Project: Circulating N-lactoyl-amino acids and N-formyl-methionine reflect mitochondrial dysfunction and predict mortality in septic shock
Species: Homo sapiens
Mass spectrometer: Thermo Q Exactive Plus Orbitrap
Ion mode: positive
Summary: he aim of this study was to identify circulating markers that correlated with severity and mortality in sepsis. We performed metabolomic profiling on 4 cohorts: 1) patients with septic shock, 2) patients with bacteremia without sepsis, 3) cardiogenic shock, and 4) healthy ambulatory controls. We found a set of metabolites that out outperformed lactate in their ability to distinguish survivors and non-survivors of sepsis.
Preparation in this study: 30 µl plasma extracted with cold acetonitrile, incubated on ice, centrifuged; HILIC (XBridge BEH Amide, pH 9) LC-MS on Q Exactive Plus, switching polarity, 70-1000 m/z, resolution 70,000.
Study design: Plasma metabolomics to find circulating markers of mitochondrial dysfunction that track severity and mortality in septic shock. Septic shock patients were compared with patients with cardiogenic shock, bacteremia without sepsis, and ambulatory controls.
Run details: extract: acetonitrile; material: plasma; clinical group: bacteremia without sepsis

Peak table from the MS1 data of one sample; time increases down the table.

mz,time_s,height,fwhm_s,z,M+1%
97.076,84,5.8e5,5,-,-
113.071,84,3.9e5,5,-,-
75.055,84,1.7e5,6,-,-
72.081,86,8.6e5,5,-,-
199.169,86,5.7e5,5,-,-
86.096,86,4.1e5,5,-,-
89.071,86,1.2e5,4,-,-
376.096,87,9.8e5,4,-,-
93.070,87,5.9e5,5,-,-
279.232,87,4.7e5,7,-,-
130.086,87,4.6e5,5,-,-
149.060,87,4.4e5,7,-,-
285.123,87,2.4e5,4,-,-
299.258,87,2.2e5,4,-,-
284.116,87,2.0e5,5,-,-
80.049,88,8.9e5,8,-,-
172.133,88,8.7e5,5,-,-
207.159,88,7.1e5,5,-,-
142.123,88,6.6e5,5,-,-
151.099,88,4.3e5,5,-,-
854.569,88,4.2e5,5,-,-
191.164,88,3.4e5,5,-,-
856.583,88,3.3e5,5,-,-
140.107,88,3.0e5,6,-,-
118.065,88,2.7e5,8,-,-
360.101,88,2.0e5,5,-,-
128.107,88,1.8e5,7,-,-
816.589,89,7.4e5,5,1,51
860.616,89,4.6e5,6,1,61
858.599,89,4.5e5,5,1,45
92.507,89,4.4e5,5,-,-
325.248,89,4.0e5,6,-,-
764.558,89,3.9e5,6,1,68
131.107,89,2.5e5,7,-,-
828.551,89,2.5e5,7,-,-
92.619,89,2.1e5,5,-,-
866.636,89,1.9e5,5,-,-
872.651,89,1.6e5,5,-,-
149.117,90,1.1e6,6,-,-
822.634,90,9.6e5,7,1,45
792.553,90,7.7e5,6,1,44
86.726,90,6.7e5,7,-,-
154.123,90,6.7e5,6,-,-
89.615,90,6.2e5,4,-,-
822.598,90,6.0e5,6,1,75
92.843,90,5.5e5,5,-,-
748.527,90,5.1e5,7,1,52
776.558,90,4.6e5,7,1,44
85.173,90,4.2e5,6,-,-
84.282,90,3.8e5,5,-,-
774.544,90,3.7e5,6,-,-
363.216,90,3.4e5,5,-,-
195.639,90,3.3e5,6,-,-
840.622,90,3.3e5,18,-,-
90.287,90,3.0e5,6,-,-
862.631,90,2.9e5,5,-,-
790.538,90,2.8e5,7,-,-
848.652,90,2.6e5,8,-,-
88.399,90,2.6e5,5,-,-
850.668,90,2.2e5,8,-,-
85.285,90,2.0e5,7,-,-
92.955,90,1.9e5,6,-,-
226.144,90,1.8e5,7,-,-
876.682,90,1.7e5,13,-,-
251.185,90,1.6e5,6,-,-
93.068,90,1.0e5,8,-,-
724.527,91,8.4e5,7,1,44
752.559,91,8.0e5,9,1,56
778.537,91,6.9e5,6,1,31
125.000,91,5.8e5,6,-,-
98.984,91,4.5e5,7,-,-
815.629,91,3.0e5,12,-,-
740.557,91,2.0e5,8,-,-
85.508,91,1.4e5,6,-,-
87.286,93,1.2e6,8,-,-
764.522,93,1.1e6,8,1,50
754.538,93,8.9e5,7,1,64
770.567,93,8.9e5,8,1,53
84.060,93,7.2e5,5,-,-
766.537,93,6.9e5,8,1,49
87.621,93,2.4e5,7,-,-
88.287,93,2.2e5,12,-,-
82.506,93,1.4e5,6,-,-
300.134,93,8.6e4,26,-,-
211.144,94,7.0e5,6,-,-
740.522,94,7.0e5,6,1,47
246.079,94,5.3e5,7,-,-
718.573,94,5.1e5,6,1,53
704.522,94,4.5e5,5,-,-
135.101,94,4.2e5,11,-,-
189.639,94,3.7e5,8,-,-
81.504,94,3.0e5,6,-,-
726.541,94,2.8e5,5,-,-
824.649,94,2.4e5,11,-,-
716.558,94,2.3e5,7,-,-
728.521,94,1.9e5,7,-,-
85.841,94,1.6e5,8,-,-
90.400,94,1.3e5,7,-,-
746.604,95,8.8e5,9,1,69
706.538,95,8.4e5,6,1,53
